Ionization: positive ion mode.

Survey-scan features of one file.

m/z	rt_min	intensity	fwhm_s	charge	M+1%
109.517	5.61	5.1e0	7	-	-
313.905	5.63	1.1e1	12	-	-
121.959	5.63	4.1e0	14	-	-
116.975	5.65	1.6e1	5	-	-
211.433	5.65	5.1e0	11	-	-
281.061	5.66	1.3e1	12	-	-
133.937	5.66	3.0e0	7	-	-
260.887	5.68	9.1e0	12	-	-
119.961	5.70	1.8e1	4	-	-
405.755	5.70	5.1e0	10	-	-
100.960	5.71	1.5e1	8	-	-
156.995	5.71	1.4e1	8	-	-
225.072	5.73	1.1e1	4	-	-
127.041	5.75	3.0e0	7	-	-
112.019	5.76	1.3e1	13	-	-
118.959	5.76	8.1e0	6	-	-
161.971	5.78	7.1e0	12	-	-
181.931	5.80	1.7e1	14	-	-
135.977	5.80	1.5e1	8	-	-
243.892	5.82	1.7e1	12	-	-
110.977	5.82	1.2e1	12	-	-
184.933	5.82	1.2e1	5	-	-
102.013	5.82	8.2e0	9	-	-
223.999	5.85	1.0e1	11	-	-
119.964	5.87	1.7e1	7	-	-
112.959	5.87	1.7e1	13	-	-
108.520	5.87	9.1e0	7	-	-
163.974	5.88	7.1e0	17	-	-
149.992	5.88	5.1e0	15	-	-
400.756	5.88	4.1e0	8	-	-
126.973	5.90	1.2e1	32	-	-
295.897	5.90	7.1e0	6	-	-
149.031	5.90	6.1e0	5	-	-
304.860	5.92	1.2e1	8	-	-
391.286	5.92	1.0e1	10	-	-
119.961	5.93	1.6e1	14	-	-
156.972	5.93	1.4e1	9	-	-
281.062	5.93	1.1e1	8	-	-
100.964	5.95	1.3e1	8	-	-
128.957	5.97	1.7e1	38	-	-
211.437	5.97	8.1e0	8	-	-
114.973	6.00	1.8e1	14	-	-
130.971	6.00	1.5e1	36	-	-
260.891	6.00	6.1e0	9	-	-
153.136	6.00	6.1e0	10	-	-
116.975	6.02	1.5e1	9	-	-
244.895	6.02	6.1e0	9	-	-
121.960	6.04	7.1e0	8	-	-
147.945	6.05	1.2e1	9	-	-
128.036	6.05	7.1e0	7	-	-
289.830	6.05	5.1e0	6	-	-
199.933	6.05	3.0e0	7	-	-
109.972	6.07	1.3e1	5	-	-
303.854	6.07	6.1e0	9	-	-
153.136	6.07	6.1e0	10	-	-
407.762	6.07	5.1e0	7	-	-
127.976	6.09	4.9e0	13	-	-
129.961	6.09	4.1e0	9	-	-
108.908	6.09	3.0e0	8	-	-
576.179	6.10	1.0e1	7	-	-
126.971	6.12	1.1e1	5	-	-
103.965	6.14	1.1e1	10	-	-
185.930	6.16	1.6e1	20	-	-
577.199	6.17	1.2e1	8	-	-
211.438	6.17	1.1e1	9	-	-
695.125	6.17	9.1e0	7	-	-
165.995	6.17	9.1e0	6	-	-
116.974	6.19	1.4e1	6	-	-
224.000	6.19	9.1e0	12	-	-
119.964	6.21	1.4e1	7	-	-
118.966	6.21	1.2e1	16	-	-
161.972	6.21	1.1e1	10	-	-
109.974	6.22	1.6e1	12	-	-
294.887	6.24	6.1e0	6	-	-
482.835	6.24	4.1e0	14	-	-
183.931	6.27	1.2e1	6	-	-
147.957	6.27	1.2e1	11	-	-
156.971	6.27	6.1e0	8	-	-
124.964	6.29	1.7e1	11	-	-
171.157	6.29	5.1e0	7	-	-
130.973	6.31	1.4e1	9	-	-
124.960	6.33	1.5e1	11	-	-
146.960	6.33	1.2e1	9	-	-
110.957	6.33	7.1e0	4	-	-
391.298	6.34	1.2e1	9	-	-
267.901	6.34	1.0e1	6	-	-
126.969	6.34	9.7e0	9	-	-
291.898	6.36	8.1e0	9	-	-
244.895	6.36	8.1e0	10	-	-
257.855	6.36	6.1e0	14	-	-
243.893	6.38	1.8e1	15	-	-
119.960	6.43	1.8e1	13	-	-
181.932	6.43	1.8e1	10	-	-
184.929	6.43	1.7e1	16	-	-
112.965	6.43	1.5e1	8	-	-
184.933	6.44	1.5e1	13	-	-
110.981	6.44	1.1e1	21	-	-
153.131	6.44	6.1e0	8	-	-
188.995	6.44	5.1e0	9	-	-
147.950	6.46	1.5e1	7	-	-
